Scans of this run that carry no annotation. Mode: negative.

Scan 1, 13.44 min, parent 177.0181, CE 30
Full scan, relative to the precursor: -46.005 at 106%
strong (>30%): 92.995 113.001 131.014 132.012
medium (5-30%): 73.894 76.957 100.079 102.004 177.017

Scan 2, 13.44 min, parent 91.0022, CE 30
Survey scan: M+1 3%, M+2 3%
strong (>30%): 63.246 70.761
medium (5-30%): 54.599 60.510 62.255 77.989

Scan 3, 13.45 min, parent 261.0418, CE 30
strong (>30%): 130.017 131.012
medium (5-30%): 129.020 217.033 218.031 243.031 244.026 261.040
weak (<5%): 219.027

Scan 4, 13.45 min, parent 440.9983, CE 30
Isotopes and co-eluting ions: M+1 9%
strong (>30%): 316.981
medium (5-30%): 151.116 266.988 336.992 340.987 418.502
weak (<5%): 124.012 313.900

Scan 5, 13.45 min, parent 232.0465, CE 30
strong (>30%): 232.047
medium (5-30%): 69.938 87.005
weak (<5%): 86.008 99.924 101.021 102.004 115.919 187.043 210.999

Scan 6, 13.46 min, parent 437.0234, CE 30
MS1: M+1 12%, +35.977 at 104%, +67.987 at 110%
strong (>30%): 272.996 293.002 313.010 336.992 356.986 376.988
medium (5-30%): 266.984 316.982 332.979 396.988

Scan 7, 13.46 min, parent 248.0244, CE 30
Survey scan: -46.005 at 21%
strong (>30%): 174.024 175.019 202.019 203.014 218.031 219.026
medium (5-30%): 130.017 201.022 217.035 228.991

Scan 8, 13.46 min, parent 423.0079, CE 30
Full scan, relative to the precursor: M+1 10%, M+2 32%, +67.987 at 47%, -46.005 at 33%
strong (>30%): 278.983 298.992
medium (5-30%): 248.996 266.988 314.989 316.982 318.999 342.979 362.987 382.995

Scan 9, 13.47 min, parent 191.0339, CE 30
strong (>30%): 102.947 146.937
medium (5-30%): 58.993
weak (<5%): 87.924 103.919 130.017

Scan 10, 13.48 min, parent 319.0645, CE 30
strong (>30%): 174.022 188.039 214.994 232.986 238.992 278.981 298.995 301.052 302.048
medium (5-30%): 175.019

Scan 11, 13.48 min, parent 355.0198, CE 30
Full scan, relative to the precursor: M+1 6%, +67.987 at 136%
strong (>30%): 210.999 231.005 266.988 274.994 294.980 314.986 334.991
medium (5-30%): 228.990 248.996 254.990

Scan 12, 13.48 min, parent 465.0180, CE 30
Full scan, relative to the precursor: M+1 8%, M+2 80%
strong (>30%): 261.016 281.024 300.993 318.982 320.997 338.984 340.981 364.986 384.993 404.984

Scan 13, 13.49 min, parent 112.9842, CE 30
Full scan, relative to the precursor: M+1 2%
strong (>30%): 68.994
medium (5-30%): 112.985

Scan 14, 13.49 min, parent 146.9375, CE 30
strong (>30%): 87.924 102.947 110.869

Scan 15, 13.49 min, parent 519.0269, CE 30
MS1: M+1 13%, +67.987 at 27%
strong (>30%): 314.984 334.993 354.998 375.003
medium (5-30%): 305.005 328.981 348.991 378.981 394.977 398.991

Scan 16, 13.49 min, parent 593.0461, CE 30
strong (>30%): 409.003 429.017 449.025 533.017 572.999

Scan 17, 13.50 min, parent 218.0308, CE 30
strong (>30%): 218.031
medium (5-30%): 87.005
weak (<5%): 70.941 86.008 144.031 145.028 172.027 173.024 200.019 201.016

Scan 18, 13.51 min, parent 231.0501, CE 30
strong (>30%): 231.051
medium (5-30%): 99.924 210.999
weak (<5%): 86.008 87.005 101.021 115.919 187.871 190.991 213.040

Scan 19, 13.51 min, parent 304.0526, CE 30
strong (>30%): 173.027 174.024 264.990 286.040 287.039
medium (5-30%): 130.016 216.990 244.981 261.043 282.980

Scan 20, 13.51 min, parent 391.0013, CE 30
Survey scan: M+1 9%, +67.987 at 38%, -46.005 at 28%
strong (>30%): 69.900 266.987 286.993
medium (5-30%): 244.983 262.991 302.989 304.984 330.983 350.991 370.992

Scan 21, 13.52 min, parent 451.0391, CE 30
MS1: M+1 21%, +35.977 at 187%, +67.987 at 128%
strong (>30%): 267.004 287.012 306.980 326.987 346.996 366.979 370.992 390.980 410.987
medium (5-30%): 350.985

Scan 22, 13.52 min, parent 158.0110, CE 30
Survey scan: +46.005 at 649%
strong (>30%): 130.017 131.012
medium (5-30%): 70.978 102.987 114.987 129.020 158.011
weak (<5%): 87.005 92.995 113.059

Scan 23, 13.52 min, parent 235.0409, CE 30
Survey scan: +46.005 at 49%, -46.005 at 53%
strong (>30%): 103.000 189.036 214.994 217.036 218.031
medium (5-30%): 102.004 159.008 174.024 188.039 194.989

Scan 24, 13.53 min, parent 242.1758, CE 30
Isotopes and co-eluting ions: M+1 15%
strong (>30%): 225.151 242.178
medium (5-30%): 174.956 181.159
weak (<5%): 71.962 182.985 202.993 223.000 224.164 226.154

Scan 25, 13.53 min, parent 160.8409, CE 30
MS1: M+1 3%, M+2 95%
strong (>30%): 160.840
medium (5-30%): 132.980
weak (<5%): 59.012 72.983 99.043 105.016 116.927 120.989 131.012 131.983

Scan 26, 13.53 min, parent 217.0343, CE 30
strong (>30%): 217.033
medium (5-30%): 86.009 87.005 172.027
weak (<5%): 130.015 144.031 171.030 197.003 199.022 200.020

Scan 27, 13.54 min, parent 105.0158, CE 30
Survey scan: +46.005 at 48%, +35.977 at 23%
strong (>30%): 70.454
medium (5-30%): 77.652

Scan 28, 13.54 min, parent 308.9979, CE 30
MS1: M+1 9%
strong (>30%): 204.988 224.997
medium (5-30%): 192.987 218.028 242.984 248.996 267.992 268.985 288.991 308.999

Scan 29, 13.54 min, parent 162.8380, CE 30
strong (>30%): 162.838
medium (5-30%): 118.991 142.991
weak (<5%): 69.901 92.995 103.001 116.998 130.017 131.012 153.903

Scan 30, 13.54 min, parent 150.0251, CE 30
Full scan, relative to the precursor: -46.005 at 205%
strong (>30%): 104.020 105.016 131.012
medium (5-30%): 130.015

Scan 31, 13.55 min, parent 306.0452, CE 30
strong (>30%): 174.024 175.019 288.033
medium (5-30%): 130.016 131.012 173.027 262.038 266.986 287.039 289.033

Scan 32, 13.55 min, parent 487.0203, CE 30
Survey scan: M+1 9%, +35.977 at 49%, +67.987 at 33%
strong (>30%): 322.990 342.997
medium (5-30%): 75.044 302.984 316.982 318.982 363.004 366.985 386.993 406.994

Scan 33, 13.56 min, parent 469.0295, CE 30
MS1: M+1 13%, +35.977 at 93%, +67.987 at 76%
strong (>30%): 278.989 284.997 305.000 325.013
medium (5-30%): 264.992 316.982 344.976 368.981 388.986 408.995

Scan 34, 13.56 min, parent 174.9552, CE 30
strong (>30%): 146.961
medium (5-30%): 118.965 160.975 174.955
weak (<5%): 154.991

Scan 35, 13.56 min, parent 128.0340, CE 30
strong (>30%): 61.898 117.099 119.016 128.034

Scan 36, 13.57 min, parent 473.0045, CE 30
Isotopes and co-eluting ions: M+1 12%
strong (>30%): 328.980 348.989
medium (5-30%): 57.992 131.139 326.987 352.983 392.982 412.994 432.997

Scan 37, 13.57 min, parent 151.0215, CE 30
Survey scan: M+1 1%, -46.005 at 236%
strong (>30%): 105.016 131.012
medium (5-30%): 104.019 130.015
weak (<5%): 51.062 55.031 58.912 123.960

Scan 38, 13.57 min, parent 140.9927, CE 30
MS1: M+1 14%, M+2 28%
strong (>30%): 72.982 82.850

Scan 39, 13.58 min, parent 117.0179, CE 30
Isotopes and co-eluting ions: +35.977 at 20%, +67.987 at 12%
strong (>30%): 69.781 73.028
medium (5-30%): 55.489 97.724 99.835

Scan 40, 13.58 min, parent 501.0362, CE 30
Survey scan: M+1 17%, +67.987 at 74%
strong (>30%): 290.987 296.996 310.993 317.005 337.010 356.976 376.988
medium (5-30%): 328.981 360.992 380.991

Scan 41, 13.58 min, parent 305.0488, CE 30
strong (>30%): 173.027 174.024 175.019 287.039 288.033
medium (5-30%): 130.017 244.983 261.042 262.039 264.991

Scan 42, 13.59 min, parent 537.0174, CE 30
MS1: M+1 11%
strong (>30%): 352.982 372.995 392.997
medium (5-30%): 73.011 116.067 322.991 366.979 413.002 447.414 456.991

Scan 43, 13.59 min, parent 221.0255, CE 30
strong (>30%): 174.024 175.019
medium (5-30%): 89.004 130.015 131.012 145.028 154.991 176.018 185.874 191.014

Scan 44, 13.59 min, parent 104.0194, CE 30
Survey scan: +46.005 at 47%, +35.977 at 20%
strong (>30%): 54.678 60.083 70.773 101.184

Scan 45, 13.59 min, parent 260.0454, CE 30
strong (>30%): 129.020 130.017
medium (5-30%): 131.012 216.038 217.036 218.031 242.035 243.030 260.046
weak (<5%): 128.023

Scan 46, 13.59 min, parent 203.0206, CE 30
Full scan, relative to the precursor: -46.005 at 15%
strong (>30%): 157.015 158.011
medium (5-30%): 129.020 130.017

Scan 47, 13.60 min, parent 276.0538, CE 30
strong (>30%): 130.015 131.012 145.028
medium (5-30%): 129.020 144.031 192.989 232.047 233.043 258.042 276.055

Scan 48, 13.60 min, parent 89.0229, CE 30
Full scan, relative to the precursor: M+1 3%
strong (>30%): 89.023
medium (5-30%): 51.769 64.692 70.392 75.652 77.360

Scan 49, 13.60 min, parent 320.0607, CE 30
strong (>30%): 174.024 175.019 188.039 189.036 254.986 278.986 288.034 298.992 300.990 302.049

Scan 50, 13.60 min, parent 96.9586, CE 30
strong (>30%): 78.957 96.958
weak (<5%): 79.956

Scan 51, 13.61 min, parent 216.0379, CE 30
strong (>30%): 216.038
medium (5-30%): 86.009 171.031 199.022
weak (<5%): 85.012 87.005 143.035 194.986 197.003 198.027

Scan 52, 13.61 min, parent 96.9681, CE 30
strong (>30%): 78.957
medium (5-30%): 69.891 79.956

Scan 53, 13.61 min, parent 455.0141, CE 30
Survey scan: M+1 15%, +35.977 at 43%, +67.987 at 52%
strong (>30%): 290.985 310.991 331.001 354.985
medium (5-30%): 281.002 304.984 374.982 394.992 414.999 434.995

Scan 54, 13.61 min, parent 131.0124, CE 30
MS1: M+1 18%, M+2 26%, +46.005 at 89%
strong (>30%): 70.156
medium (5-30%): 70.738 91.302 97.717 120.980

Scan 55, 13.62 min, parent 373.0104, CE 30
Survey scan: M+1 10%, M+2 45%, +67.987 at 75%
strong (>30%): 228.990 248.995 266.987 269.002 292.984 312.995 332.974 352.978
medium (5-30%): 286.993 304.984

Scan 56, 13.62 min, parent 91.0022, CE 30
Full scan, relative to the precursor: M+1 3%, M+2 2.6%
strong (>30%): 54.337 58.664 70.762 70.863
medium (5-30%): 51.568

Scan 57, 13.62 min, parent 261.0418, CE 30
strong (>30%): 130.017 131.012
medium (5-30%): 129.020 217.033 218.031 243.031 244.026 261.044
weak (<5%): 219.027

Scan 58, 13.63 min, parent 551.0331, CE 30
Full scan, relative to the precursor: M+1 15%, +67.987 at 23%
strong (>30%): 326.987 346.990 366.996 387.007
medium (5-30%): 71.007 340.981 407.017 410.995 485.663 543.631

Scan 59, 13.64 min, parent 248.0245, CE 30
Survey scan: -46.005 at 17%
strong (>30%): 174.024 175.019 202.020 203.014 218.031 219.027
medium (5-30%): 173.027 217.033 220.030 228.990

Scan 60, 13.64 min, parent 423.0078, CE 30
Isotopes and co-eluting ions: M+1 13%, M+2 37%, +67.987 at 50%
strong (>30%): 278.987 298.992
medium (5-30%): 302.989 316.982 318.999 341.987 342.985 362.991 382.995 402.990

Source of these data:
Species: Homo sapiens
Mass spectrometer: Agilent 6545 QTOF
Study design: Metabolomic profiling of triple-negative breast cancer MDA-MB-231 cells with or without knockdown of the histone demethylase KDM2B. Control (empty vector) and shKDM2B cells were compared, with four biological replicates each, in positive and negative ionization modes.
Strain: MDA-MB-231
Material: breast cancer cells
Extract: 80% methanol
Genotype: KDM2B knockdown (shKDM2B)
This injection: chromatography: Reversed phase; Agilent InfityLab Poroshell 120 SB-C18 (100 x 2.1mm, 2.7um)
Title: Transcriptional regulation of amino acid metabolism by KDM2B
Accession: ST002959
